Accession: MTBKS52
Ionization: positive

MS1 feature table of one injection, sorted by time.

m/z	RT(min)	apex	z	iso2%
480.452	17.52	1.8e1	-	-
507.470	17.52	1.7e1	-	-
588.558	17.53	4.6e1	-	-
563.546	17.53	3.2e1	-	-
657.607	17.53	2.2e1	-	-
672.650	17.54	4.1e1	-	-
602.576	17.54	3.5e1	-	-
393.311	17.54	1.6e1	-	-
713.665	17.54	1.5e1	-	-
702.686	17.55	3.8e1	-	-
630.607	17.55	3.8e1	-	-
584.514	17.55	1.4e1	-	-
756.725	17.55	1.2e1	-	-
443.349	17.55	1.2e1	-	-
761.785	17.55	9.1e0	-	-
619.597	17.55	3.9e1	-	-
593.574	17.55	3.8e1	-	-
539.541	17.55	2.7e1	-	-
726.678	17.55	1.8e1	-	-
601.559	17.56	3.3e1	-	-
677.684	17.56	2.1e1	-	-
501.378	17.56	9.2e0	-	-
452.418	17.56	9.1e0	-	-
421.347	17.56	9.1e0	-	-
603.567	17.57	3.8e1	-	-
682.653	17.57	3.4e1	-	-
567.561	17.57	3.3e1	-	-
535.503	17.57	2.7e1	-	-
510.502	17.57	2.6e1	-	-
573.520	17.57	2.5e1	-	-
675.670	17.57	2.0e1	-	-
215.133	17.57	1.9e1	-	-
625.654	17.57	1.9e1	-	-
545.489	17.57	1.8e1	-	-
597.505	17.57	1.5e1	-	-
503.422	17.57	1.1e1	-	-
686.651	17.58	2.9e1	-	-
628.575	17.58	2.9e1	-	-
494.469	17.58	2.3e1	-	-
667.607	17.58	2.3e1	-	-
641.710	17.58	8.1e0	-	-
635.635	17.59	4.4e1	-	-
601.540	17.59	3.2e1	-	-
633.625	17.61	3.5e1	-	-
683.626	17.61	2.4e1	-	-
304.984	17.61	1.7e1	-	-
197.979	17.61	1.6e1	-	-
660.647	17.61	4.2e1	-	-
556.581	17.61	2.8e1	-	-
615.554	17.61	2.7e1	-	-
643.607	17.61	2.6e1	-	-
712.683	17.61	1.7e1	-	-
633.610	17.62	4.6e1	-	-
626.578	17.62	2.9e1	-	-
671.639	17.62	2.5e1	-	-
834.716	17.62	2.0e1	-	-
734.789	17.63	4.1e1	-	-
720.719	17.63	3.4e1	-	-
655.604	17.63	3.1e1	-	-
587.528	17.63	2.8e1	-	-
715.688	17.63	1.9e1	-	-
626.691	17.63	1.5e1	-	-
694.708	17.64	3.3e1	-	-
595.603	17.64	3.2e1	-	-
326.889	17.64	2.6e1	-	-
469.941	17.65	3.5e1	-	-
838.845	17.65	3.3e1	-	-
700.666	17.65	3.2e1	-	-
673.642	17.65	2.9e1	-	-
938.771	17.65	2.3e1	-	-
548.517	17.66	3.4e1	-	-
666.817	17.66	3.0e1	-	-
560.520	17.66	2.7e1	-	-
512.531	17.66	2.3e1	-	-
877.848	17.66	1.3e1	-	-
619.605	17.66	4.5e1	-	-
634.885	17.66	4.4e1	-	-
563.543	17.66	3.8e1	-	-
129.993	17.66	3.3e1	-	-
670.636	17.66	3.2e1	-	-
732.721	17.66	3.1e1	-	-
546.502	17.66	3.0e1	-	-
684.637	17.66	2.8e1	-	-
702.873	17.67	4.4e1	-	-
686.668	17.67	3.9e1	-	-
469.933	17.68	4.3e1	-	-
615.571	17.68	3.5e1	-	-
716.704	17.68	3.4e1	-	-
537.922	17.68	2.7e1	-	-
492.466	17.68	1.7e1	-	-
102.096	17.68	1.6e1	-	-
828.754	17.68	1.3e1	-	-
644.614	17.69	4.4e1	-	-
603.575	17.69	4.2e1	-	-
719.703	17.69	2.0e1	-	-
688.654	17.70	4.2e1	-	-
702.670	17.70	4.0e1	-	-
549.521	17.70	3.2e1	-	-
731.712	17.70	2.7e1	-	-
492.462	17.70	1.6e1	-	-
294.952	17.70	1.4e1	-	-
529.556	17.70	8.1e0	-	-
581.596	17.71	4.3e1	-	-
544.485	17.71	1.6e1	-	-
680.679	17.72	4.5e1	-	-
540.550	17.72	4.3e1	-	-
630.600	17.72	4.3e1	-	-
672.642	17.72	4.1e1	-	-
522.501	17.72	3.6e1	-	-
656.621	17.72	3.4e1	-	-
670.622	17.72	3.1e1	-	-
585.518	17.72	2.7e1	-	-
406.338	17.72	2.2e1	-	-
571.482	17.72	1.7e1	-	-
521.487	17.72	2.4e1	-	-
518.478	17.72	2.2e1	-	-
598.840	17.72	2.1e1	-	-
727.685	17.72	1.3e1	-	-
1074.750	17.72	1.2e1	-	-
818.799	17.72	9.3e0	-	-
631.597	17.73	4.2e1	-	-
634.879	17.73	2.9e1	-	-
600.559	17.73	2.9e1	-	-
613.545	17.73	2.1e1	-	-
508.949	17.73	1.4e1	-	-
516.455	17.73	1.0e1	-	-
536.524	17.74	4.5e1	-	-
645.622	17.74	3.5e1	-	-
539.529	17.74	3.2e1	-	-
523.505	17.74	2.8e1	-	-
611.525	17.74	2.7e1	-	-
712.664	17.74	2.4e1	-	-
498.511	17.74	1.8e1	-	-
495.474	17.74	1.6e1	-	-
735.662	17.74	1.4e1	-	-
644.606	17.75	3.9e1	-	-
679.684	17.75	3.3e1	-	-
724.696	17.75	2.3e1	-	-
173.087	17.75	1.1e1	-	-
553.551	17.76	3.9e1	-	-
520.487	17.76	3.0e1	-	-
522.511	17.76	3.0e1	-	-
569.580	17.76	2.3e1	-	-
698.643	17.76	2.2e1	-	-
498.522	17.76	1.9e1	-	-
505.449	17.76	1.6e1	-	-
331.221	17.76	1.3e1	-	-
834.736	17.76	1.1e1	-	-
579.558	17.77	4.6e1	-	-
633.613	17.77	4.5e1	-	-
548.526	17.77	4.3e1	-	-
666.684	17.77	4.2e1	-	-
560.519	17.77	3.3e1	-	-
699.654	17.77	2.3e1	-	-
519.459	17.77	2.0e1	-	-
797.744	17.77	1.0e1	-	-
554.575	17.77	4.6e1	-	-
565.550	17.77	4.3e1	-	-
574.541	17.77	3.7e1	-	-
584.513	17.77	2.6e1	-	-
508.485	17.77	2.3e1	-	-
766.745	17.77	1.7e1	-	-
147.990	17.77	1.5e1	-	-
769.745	17.77	9.1e0	-	-
663.643	17.78	3.8e1	-	-
602.565	17.79	4.4e1	-	-
525.520	17.79	2.4e1	-	-
722.744	17.79	1.9e1	-	-
688.668	17.80	3.8e1	-	-
669.625	17.80	2.1e1	-	-
240.893	17.82	2.2e1	-	-
103.511	17.83	4.2e1	-	-
520.730	17.83	2.4e1	-	-
283.924	17.83	3.2e1	-	-
244.893	17.83	3.1e1	-	-
253.912	17.84	4.3e1	-	-
124.960	17.84	2.7e1	-	-
354.834	17.84	2.4e1	-	-
108.963	17.84	2.3e1	-	-
593.659	17.85	1.5e1	-	-
126.971	17.86	3.2e1	-	-
139.468	17.87	1.9e1	-	-
341.819	17.88	4.6e1	-	-
313.826	17.88	3.8e1	-	-
446.723	17.88	2.5e1	-	-
479.716	17.88	2.5e1	-	-
353.842	17.88	2.4e1	-	-
110.523	17.88	3.2e1	-	-
109.024	17.89	1.5e1	-	-
350.804	17.89	1.1e1	-	-
365.789	17.89	9.2e0	-	-
199.991	17.90	2.8e1	-	-
508.712	17.90	1.5e1	-	-
141.003	17.91	1.9e1	-	-
449.811	17.91	1.5e1	-	-
268.899	17.91	1.1e1	-	-
158.010	17.92	1.9e1	-	-
163.996	17.92	1.8e1	-	-
277.874	17.92	1.7e1	-	-
180.986	17.92	1.7e1	-	-
